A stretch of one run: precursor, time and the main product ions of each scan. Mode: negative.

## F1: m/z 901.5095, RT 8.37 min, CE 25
# m/z | rel. int. [%]
894.0002 | 8
849.0142 | 10
833.5219 | 100
409.3898 | 9
281.2493 | 9
255.2339 | 10
253.2176 | 12
241.0143 | 17
223.2798 | 8
171.0072 | 9
170.9903 | 8
143.9050 | 7
102.9558 | 11
96.9355 | 7

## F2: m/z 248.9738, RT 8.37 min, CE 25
# m/z | rel. int. [%]
248.9740 | 100
180.9112 | 1
112.9849 | 18

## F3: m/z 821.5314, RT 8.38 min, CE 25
# m/z | rel. int. [%]
821.5284 | 67
811.2792 | 5
329.2499 | 28
281.2825 | 7
281.2496 | 100
241.2185 | 8
241.0132 | 14
216.0360 | 9
152.9953 | 11
135.9891 | 5
108.9106 | 4

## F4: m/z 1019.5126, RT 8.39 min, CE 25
# m/z | rel. int. [%]
883.5381 | 100
601.2882 | 4
579.2972 | 13
417.2428 | 15
377.6710 | 4
303.2340 | 26
301.9460 | 9
281.2492 | 25
241.0112 | 25
152.9957 | 8
151.1376 | 4
128.8803 | 3
92.8953 | 4

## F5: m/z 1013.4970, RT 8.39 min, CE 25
# m/z | rel. int. [%]
972.0057 | 8
936.2433 | 7
791.9408 | 8
703.2474 | 10
681.2599 | 22
657.2396 | 15
635.2489 | 12
617.4030 | 7
590.5977 | 8
417.0126 | 100
399.0041 | 38
371.0069 | 16
342.9746 | 13
331.7392 | 9
324.9645 | 7
236.9485 | 23

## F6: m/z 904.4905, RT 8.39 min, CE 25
# m/z | rel. int. [%]
858.6007 | 6
523.3730 | 3
469.7726 | 4
402.6867 | 3
380.1003 | 3
259.8496 | 3
174.9562 | 100
146.9606 | 29
127.1450 | 4
118.9647 | 5
90.9532 | 3

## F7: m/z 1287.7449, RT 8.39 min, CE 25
# m/z | rel. int. [%]
1241.7335 | 66
707.8621 | 49
359.9210 | 51
215.8398 | 42
161.0441 | 77
113.0236 | 100
101.0241 | 44

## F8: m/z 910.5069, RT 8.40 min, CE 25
# m/z | rel. int. [%]
842.4485 | 4
580.2975 | 3
418.2465 | 4
417.2486 | 3
330.2536 | 5
329.2491 | 9
301.9037 | 4
297.0385 | 2
282.2542 | 7
281.2498 | 11
242.0154 | 3
241.0126 | 16
223.0023 | 3
218.1750 | 2
180.9730 | 9
152.9959 | 4
112.9849 | 100
78.9583 | 3

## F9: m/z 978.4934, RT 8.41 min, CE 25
# m/z | rel. int. [%]
865.4121 | 4
301.9471 | 4
248.9621 | 5
180.9731 | 8
165.2158 | 4
118.0424 | 3
112.9849 | 100

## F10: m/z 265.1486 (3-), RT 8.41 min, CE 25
# m/z | rel. int. [%]
324.7817 | 3
265.1488 | 100
217.4850 | 5
207.2050 | 4
153.6610 | 4
124.9314 | 4
112.9852 | 14
85.2165 | 3

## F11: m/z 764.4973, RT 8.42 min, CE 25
# m/z | rel. int. [%]
714.5116 | 15
704.5360 | 3
478.2938 | 8
373.0363 | 2
345.2389 | 2
329.2491 | 3
303.2340 | 99
301.2236 | 2
281.2495 | 3
279.2340 | 14
275.2018 | 3
259.2448 | 8
253.2181 | 100
227.2030 | 9
224.0711 | 3
192.2456 | 2
168.0434 | 6
78.9583 | 2

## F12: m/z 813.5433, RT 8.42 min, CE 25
# m/z | rel. int. [%]
556.1270 | 13
301.9460 | 25
196.0200 | 11
159.0843 | 61
140.1857 | 12
112.9849 | 100

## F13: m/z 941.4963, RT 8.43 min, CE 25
# m/z | rel. int. [%]
883.5427 | 100
690.0419 | 20
686.7489 | 18
388.9050 | 18
321.9847 | 19
281.2507 | 25
220.1514 | 24

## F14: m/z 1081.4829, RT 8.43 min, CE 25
# m/z | rel. int. [%]
417.0152 | 100
392.9557 | 77
324.9671 | 100
201.3098 | 52
112.2932 | 65
107.6175 | 59

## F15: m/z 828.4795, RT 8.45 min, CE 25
# m/z | rel. int. [%]
760.4926 | 58
529.1776 | 12
450.2687 | 20
419.1147 | 14
327.2345 | 100
283.2446 | 34
253.2180 | 62
197.1987 | 11
112.9854 | 13

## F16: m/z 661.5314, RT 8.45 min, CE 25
# m/z | rel. int. [%]
661.5399 | 100
584.5368 | 3
425.2535 | 3
301.9769 | 2
282.2544 | 4
281.2505 | 4
254.2214 | 59
253.2180 | 81
228.2057 | 34
227.2020 | 51
199.1707 | 5
196.0389 | 4
168.0430 | 50
140.0117 | 4
78.9582 | 17

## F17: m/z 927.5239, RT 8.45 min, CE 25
# m/z | rel. int. [%]
859.5368 | 100
417.2459 | 11
281.2501 | 20
279.2360 | 20
241.0138 | 23
152.9947 | 8
129.9754 | 7
112.9856 | 17
102.9567 | 6

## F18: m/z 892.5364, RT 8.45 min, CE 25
# m/z | rel. int. [%]
672.1928 | 9
622.1580 | 10
140.0000 | 8
112.9850 | 100

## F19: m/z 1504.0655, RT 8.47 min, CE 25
# m/z | rel. int. [%]
1418.4564 | 8
714.5138 | 87
423.8181 | 8
301.9736 | 10
279.2357 | 14
253.2177 | 100
227.2031 | 9
220.5864 | 7
204.8384 | 8
104.2001 | 7

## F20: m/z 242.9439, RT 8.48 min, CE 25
# m/z | rel. int. [%]
174.9559 | 100
146.9608 | 24
109.5939 | 1

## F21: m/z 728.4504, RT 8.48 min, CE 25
# m/z | rel. int. [%]
660.4592 | 42
649.3268 | 10
424.2548 | 8
352.7863 | 8
333.3472 | 8
253.2439 | 12
253.2178 | 100
227.2020 | 53

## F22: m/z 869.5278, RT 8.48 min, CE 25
# m/z | rel. int. [%]
712.4397 | 2
673.5334 | 8
230.1016 | 1
186.1523 | 1
180.9729 | 9
170.1114 | 1
166.1230 | 2
112.9849 | 100

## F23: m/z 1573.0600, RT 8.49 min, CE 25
# m/z | rel. int. [%]
884.5438 | 40
883.5456 | 22
323.2351 | 17
301.8838 | 22
281.2502 | 22
241.0123 | 18
115.6949 | 19
112.9851 | 100

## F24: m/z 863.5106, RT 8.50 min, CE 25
# m/z | rel. int. [%]
774.5532 | 2
541.4883 | 2
181.8981 | 2
174.9559 | 100
152.9952 | 4
146.9609 | 29
137.0188 | 2
118.9653 | 2
110.1176 | 2

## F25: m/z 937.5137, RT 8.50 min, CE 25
# m/z | rel. int. [%]
248.9619 | 4
198.3570 | 3
196.4987 | 5
180.9738 | 9
148.6143 | 3
139.3698 | 3
127.6842 | 3
112.9849 | 100

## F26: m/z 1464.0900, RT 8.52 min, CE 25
# m/z | rel. int. [%]
1349.0337 | 5
1209.1012 | 5
1146.2109 | 6
1092.5460 | 5
824.2262 | 4
748.9429 | 4
715.5132 | 5
714.5033 | 7
674.5355 | 90
673.5312 | 100
387.0273 | 4
301.9531 | 9
253.2176 | 15
168.0428 | 14
136.9078 | 4
123.9682 | 4
78.9583 | 8

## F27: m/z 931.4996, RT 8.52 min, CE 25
# m/z | rel. int. [%]
535.3443 | 2
439.3993 | 3
428.2695 | 2
352.7836 | 2
272.7333 | 2
251.8402 | 2
242.9445 | 12
197.8663 | 2
174.9559 | 100
146.9608 | 10
142.0988 | 2
139.9469 | 2
112.9852 | 2

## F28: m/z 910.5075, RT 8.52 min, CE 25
# m/z | rel. int. [%]
784.1514 | 6
771.1307 | 5
719.5767 | 5
716.3603 | 5
604.6428 | 4
570.8600 | 5
444.2657 | 6
314.9583 | 4
304.2386 | 9
241.0130 | 8
219.2147 | 4
180.9729 | 8
168.9552 | 5
152.9950 | 5
112.9848 | 100

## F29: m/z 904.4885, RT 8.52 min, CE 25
# m/z | rel. int. [%]
792.8024 | 11
174.9561 | 100
146.9613 | 34
112.9850 | 75

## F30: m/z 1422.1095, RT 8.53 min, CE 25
# m/z | rel. int. [%]
1021.8985 | 1
948.8464 | 1
733.5504 | 3
674.5320 | 3
673.5317 | 100
391.2303 | 1
255.2331 | 2
168.0428 | 8
78.9582 | 4

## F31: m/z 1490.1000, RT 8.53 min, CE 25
# m/z | rel. int. [%]
1177.7000 | 3
1078.6278 | 3
879.1616 | 3
674.5363 | 37
673.5315 | 80
602.5536 | 3
279.2355 | 4
253.2184 | 4
168.0429 | 8
112.9849 | 100
78.9581 | 6

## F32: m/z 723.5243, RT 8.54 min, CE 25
# m/z | rel. int. [%]
673.5316 | 100
627.4625 | 2
376.1533 | 2
339.1300 | 2
301.9477 | 4
283.1716 | 2
228.2036 | 3
227.2020 | 6
168.0425 | 17
103.0050 | 2
78.9583 | 4

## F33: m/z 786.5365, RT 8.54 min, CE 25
# m/z | rel. int. [%]
726.5108 | 27
476.2761 | 13
327.2346 | 79
293.2471 | 9
291.2349 | 27
283.2437 | 39
279.2338 | 100
277.2193 | 30
267.2347 | 23
251.2019 | 34
241.2191 | 11
229.1971 | 9
227.2026 | 12
196.0366 | 8
96.9690 | 19
96.9594 | 36
89.0237 | 22
78.9581 | 10

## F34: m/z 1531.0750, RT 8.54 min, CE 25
# m/z | rel. int. [%]
1341.3822 | 10
680.6035 | 9
673.5306 | 39
418.4054 | 7
301.9815 | 6
279.2350 | 16
253.2188 | 22
112.9849 | 100
87.9016 | 7
81.9952 | 7

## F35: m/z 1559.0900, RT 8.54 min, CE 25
# m/z | rel. int. [%]
1200.3131 | 6
800.3583 | 6
674.5350 | 19
673.5375 | 12
298.8007 | 7
275.3838 | 6
257.6477 | 6
169.4364 | 6
113.9883 | 5
112.9849 | 100
78.7165 | 5

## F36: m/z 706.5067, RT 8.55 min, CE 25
# m/z | rel. int. [%]
646.4832 | 52
329.2484 | 5
255.2334 | 17
227.2020 | 100
199.1703 | 57
168.0428 | 39
78.9579 | 9

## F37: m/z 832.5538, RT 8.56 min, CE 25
# m/z | rel. int. [%]
772.5203 | 36
745.4877 | 29
553.2871 | 12
462.3046 | 12
435.2573 | 14
417.2431 | 47
327.2341 | 70
283.2447 | 23
281.2817 | 10
281.2495 | 100
279.2343 | 12
255.2334 | 15
241.0121 | 13
152.9950 | 53
112.9854 | 12
102.9562 | 21
96.9691 | 10
78.9583 | 23

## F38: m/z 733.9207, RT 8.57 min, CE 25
# m/z | rel. int. [%]
674.5357 | 23
673.5317 | 100
168.0429 | 27
78.9582 | 8

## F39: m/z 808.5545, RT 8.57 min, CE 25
# m/z | rel. int. [%]
748.5336 | 11
721.4854 | 56
439.2271 | 8
435.2541 | 21
417.2428 | 59
409.2386 | 6
391.2254 | 14
329.2504 | 11
327.2344 | 17
303.2335 | 27
301.9032 | 5
283.2441 | 8
281.2494 | 100
279.2350 | 5
255.2338 | 32
253.2186 | 5
152.9956 | 61
78.9582 | 25

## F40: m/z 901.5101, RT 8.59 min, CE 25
# m/z | rel. int. [%]
841.5519 | 18
833.5282 | 100
366.7872 | 14
306.2534 | 30
305.2493 | 34
301.9039 | 23
279.2340 | 28
255.2346 | 18
241.0087 | 14
232.8229 | 10
149.9968 | 12
112.9850 | 30

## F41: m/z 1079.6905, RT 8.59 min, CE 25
# m/z | rel. int. [%]
1079.6886 | 100
876.6085 | 34
696.5522 | 13
552.4987 | 14
534.4921 | 21
262.0938 | 27
243.7556 | 12
220.0828 | 14
202.0724 | 15
179.0559 | 31
161.0450 | 37
143.0345 | 16
140.9030 | 11
119.0346 | 28
113.0235 | 17
101.0236 | 41
100.0396 | 17
89.0234 | 25

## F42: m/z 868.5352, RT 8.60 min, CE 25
# m/z | rel. int. [%]
419.0855 | 2
408.6942 | 2
307.1045 | 2
261.9814 | 2
112.9849 | 100

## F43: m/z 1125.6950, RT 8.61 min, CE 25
# m/z | rel. int. [%]
1079.6859 | 100
917.0680 | 20
488.6835 | 20
188.8030 | 18
161.0455 | 20
101.0232 | 20
77.0028 | 16

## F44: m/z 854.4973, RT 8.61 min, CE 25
# m/z | rel. int. [%]
794.5710 | 18
786.5082 | 49
476.2805 | 20
466.3326 | 14
345.2469 | 34
327.2346 | 100
298.0111 | 7
283.2439 | 39
279.2341 | 80
250.1867 | 8
241.9907 | 8
229.1967 | 8
94.8883 | 7
78.9586 | 8

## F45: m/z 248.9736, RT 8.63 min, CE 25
# m/z | rel. int. [%]
248.9739 | 100
180.9113 | 1
126.9045 | 1
112.9849 | 15

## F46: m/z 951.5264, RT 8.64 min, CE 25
# m/z | rel. int. [%]
883.5372 | 100
595.7089 | 6
581.3087 | 8
539.9331 | 5
444.9231 | 5
419.9231 | 6
419.2597 | 10
301.2196 | 16
283.2655 | 18
241.0118 | 23
102.9556 | 5

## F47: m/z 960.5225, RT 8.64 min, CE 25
# m/z | rel. int. [%]
505.1503 | 3
283.7707 | 3
225.0456 | 3
208.9689 | 3
180.9733 | 6
177.7853 | 3
112.9850 | 100
76.0764 | 3

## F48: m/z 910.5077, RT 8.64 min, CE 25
# m/z | rel. int. [%]
842.4479 | 12
798.8705 | 10
384.9517 | 9
377.1526 | 10
310.3347 | 9
307.2671 | 11
256.2383 | 9
255.2335 | 10
241.0124 | 33
238.8597 | 9
180.9728 | 11
112.9850 | 100

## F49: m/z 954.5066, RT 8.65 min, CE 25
# m/z | rel. int. [%]
174.9557 | 100
146.9604 | 35
140.5479 | 5
137.4987 | 5
96.4762 | 5
75.1519 | 5

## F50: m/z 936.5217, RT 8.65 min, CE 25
# m/z | rel. int. [%]
875.6162 | 10
475.5609 | 8
451.4350 | 9
342.0740 | 7
294.8172 | 8
180.9733 | 13
117.0373 | 8
112.9850 | 100
100.0440 | 7
79.0353 | 7

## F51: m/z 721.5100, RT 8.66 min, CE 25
# m/z | rel. int. [%]
721.5072 | 21
661.5333 | 17
529.1935 | 4
417.2390 | 6
342.3375 | 4
301.9533 | 6
283.2647 | 6
281.2508 | 11
271.2305 | 7
255.2618 | 5
255.2337 | 100
227.2029 | 5
164.0268 | 5
152.9957 | 9
86.1082 | 3
78.9582 | 5

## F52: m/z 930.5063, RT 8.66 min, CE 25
# m/z | rel. int. [%]
794.5496 | 14
758.8323 | 15
698.7242 | 14
693.5007 | 14
471.0916 | 14
442.4433 | 14
419.5127 | 13
271.0403 | 14
174.9563 | 100
146.9615 | 35
112.9849 | 85

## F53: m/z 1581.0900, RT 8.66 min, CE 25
# m/z | rel. int. [%]
1004.5591 | 51
765.5436 | 61
740.5281 | 66
279.2344 | 78
253.2184 | 74
211.4815 | 41
192.6181 | 50
118.1651 | 41
117.7856 | 41
112.9849 | 100
84.0297 | 39

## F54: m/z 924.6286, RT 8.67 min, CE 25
# m/z | rel. int. [%]
878.6268 | 100
225.7584 | 14
179.0732 | 12
179.0563 | 49
161.0455 | 34
143.0355 | 15
119.0347 | 11
113.0238 | 26
101.0240 | 32
89.0238 | 28

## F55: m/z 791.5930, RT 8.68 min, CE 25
# m/z | rel. int. [%]
731.5733 | 100
509.5906 | 12
507.3281 | 15
376.2365 | 42
375.2330 | 25
304.2379 | 22
303.2350 | 42
302.2219 | 79
301.2176 | 94
282.2526 | 55
281.2490 | 88
280.2377 | 31
279.2344 | 42
257.2280 | 20
253.2189 | 18
227.2021 | 15
168.0430 | 37
78.9581 | 28

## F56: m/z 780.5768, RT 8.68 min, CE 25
# m/z | rel. int. [%]
720.5538 | 73
619.0513 | 13
562.3162 | 11
544.2708 | 19
466.3322 | 16
417.2421 | 16
391.2307 | 18
303.2357 | 11
297.2455 | 20
281.2516 | 14
271.2290 | 100
255.2340 | 21
253.2185 | 13
152.9957 | 37
86.1177 | 9
85.8643 | 10

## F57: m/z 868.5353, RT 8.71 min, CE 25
# m/z | rel. int. [%]
472.0730 | 2
388.3008 | 2
332.8796 | 3
331.2935 | 2
301.9505 | 4
170.8304 | 2
112.9850 | 100
96.1312 | 2
93.8918 | 2
84.9678 | 2

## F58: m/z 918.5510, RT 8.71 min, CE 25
# m/z | rel. int. [%]
913.3738 | 3
860.5453 | 4
521.5378 | 3
220.9032 | 3
195.9674 | 3
112.9849 | 100
98.0340 | 3
77.9027 | 3

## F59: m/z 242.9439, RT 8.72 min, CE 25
# m/z | rel. int. [%]
194.7848 | 1
174.9559 | 100
146.9608 | 25

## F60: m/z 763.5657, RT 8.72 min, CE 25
# m/z | rel. int. [%]
703.5311 | 100
702.5129 | 2
467.3009 | 2
466.2935 | 2
330.2528 | 4
329.2505 | 4
301.2192 | 2
268.2376 | 19
267.2339 | 26
254.2216 | 31
253.2181 | 46
242.2214 | 20
241.2180 | 34
228.2054 | 12
227.2020 | 24
224.0692 | 2
168.0429 | 30
78.9582 | 8

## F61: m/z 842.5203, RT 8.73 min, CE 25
# m/z | rel. int. [%]
301.9030 | 5
301.2174 | 7
281.2483 | 5
269.2489 | 5
152.9951 | 3
112.9850 | 100
79.9391 | 2

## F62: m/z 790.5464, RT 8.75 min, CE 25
# m/z | rel. int. [%]
790.5426 | 20
740.5250 | 2
506.3282 | 9
375.2314 | 6
329.2495 | 2
327.2357 | 1
303.2336 | 8
301.2184 | 100
281.2497 | 71
279.2340 | 9
257.2571 | 2
257.2286 | 21
253.2181 | 7
227.2022 | 1
224.0705 | 4
203.1807 | 3
168.0430 | 9
78.9583 | 3

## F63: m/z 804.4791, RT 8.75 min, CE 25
# m/z | rel. int. [%]
744.5527 | 10
736.4968 | 37
450.2643 | 9
303.2343 | 100
281.2491 | 19
259.2434 | 6
255.2329 | 10
253.2182 | 52
229.8217 | 6
146.1695 | 5
112.9850 | 27
76.9629 | 5

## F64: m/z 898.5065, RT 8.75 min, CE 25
# m/z | rel. int. [%]
768.4709 | 4
766.1082 | 3
318.3461 | 3
304.2361 | 4
295.2646 | 4
275.9683 | 4
253.2169 | 3
241.0129 | 6
221.2247 | 3
180.9741 | 7
112.9850 | 100
76.9505 | 3

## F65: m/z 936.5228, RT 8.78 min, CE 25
# m/z | rel. int. [%]
281.2517 | 8
246.7625 | 6
203.8054 | 5
196.9485 | 5
180.9732 | 6
112.9850 | 100

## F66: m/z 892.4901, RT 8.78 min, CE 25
# m/z | rel. int. [%]
424.3313 | 6
406.1160 | 5
383.7119 | 5
326.2276 | 6
188.0895 | 5
187.8758 | 5
174.9557 | 100
174.9111 | 5
151.9703 | 5
146.9611 | 36
112.9849 | 73

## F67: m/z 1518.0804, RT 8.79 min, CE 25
# m/z | rel. int. [%]
1149.7448 | 16
1017.3171 | 19
740.5300 | 76
702.5097 | 80
667.6457 | 16
448.2450 | 18
279.2347 | 37
277.2194 | 43
267.2342 | 19
256.7861 | 16
253.2180 | 100
241.2182 | 32

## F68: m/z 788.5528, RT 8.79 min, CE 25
# m/z | rel. int. [%]
728.5237 | 65
630.3721 | 15
550.7762 | 11
437.4597 | 11
328.2370 | 17
327.2335 | 29
283.2445 | 13
280.2378 | 12
279.2341 | 100
267.2323 | 56
253.2184 | 82
241.2179 | 77
99.9206 | 9

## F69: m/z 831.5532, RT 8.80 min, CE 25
# m/z | rel. int. [%]
703.5406 | 8
503.4945 | 1
358.9439 | 1
345.3783 | 1
281.2522 | 1
236.8047 | 1
113.9886 | 3
112.9849 | 100

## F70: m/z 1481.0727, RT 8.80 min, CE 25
# m/z | rel. int. [%]
1465.9111 | 7
1441.7172 | 7
762.5157 | 7
703.5404 | 100
702.5116 | 24
411.6823 | 7
301.9032 | 9
267.2330 | 10
254.2215 | 13
253.2186 | 30
241.2181 | 12
227.2019 | 9
179.8975 | 6
168.0427 | 15
89.0865 | 5
76.9255 | 7

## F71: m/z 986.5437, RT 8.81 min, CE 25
# m/z | rel. int. [%]
966.8586 | 13
909.9726 | 14
626.5728 | 16
489.1877 | 14
301.9033 | 21
222.1521 | 12
112.9850 | 100

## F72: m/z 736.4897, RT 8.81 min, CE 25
# m/z | rel. int. [%]
736.5001 | 16
676.4982 | 18
450.2642 | 8
303.2340 | 100
301.9480 | 3
301.2169 | 3
281.2496 | 3
279.2326 | 2
277.2162 | 2
275.2030 | 4
259.2449 | 8
255.2347 | 7
253.2183 | 52
241.2179 | 30
227.2019 | 33
213.1860 | 2
196.0383 | 4
140.0112 | 5

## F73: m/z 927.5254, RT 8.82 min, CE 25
# m/z | rel. int. [%]
859.5402 | 100
663.2813 | 7
640.0515 | 7
567.1284 | 6
553.2870 | 8
412.7816 | 8
305.2513 | 13
303.2326 | 8
285.9797 | 7
279.2343 | 14
255.2338 | 9
241.0130 | 16
223.0028 | 10
152.9954 | 7
102.9563 | 12

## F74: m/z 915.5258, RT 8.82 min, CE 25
# m/z | rel. int. [%]
847.5361 | 100
747.0086 | 11
569.5728 | 9
431.2523 | 10
317.8296 | 9
267.2342 | 17
158.9782 | 10
146.0612 | 9
134.9358 | 9
112.9848 | 19

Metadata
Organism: Homo sapiens
Mass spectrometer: ABI Sciex 6600 TripleTOF
Sample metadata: material: Cultured cells; strain: PLC/PRF/5 (PLC) hepatocellular carcinoma cell line; genotype: circLARP2 knockout; chromatography: HILIC; ACQUITY UPLC BEH Amide (100 x 2.1mm,1.7um)
Dataset: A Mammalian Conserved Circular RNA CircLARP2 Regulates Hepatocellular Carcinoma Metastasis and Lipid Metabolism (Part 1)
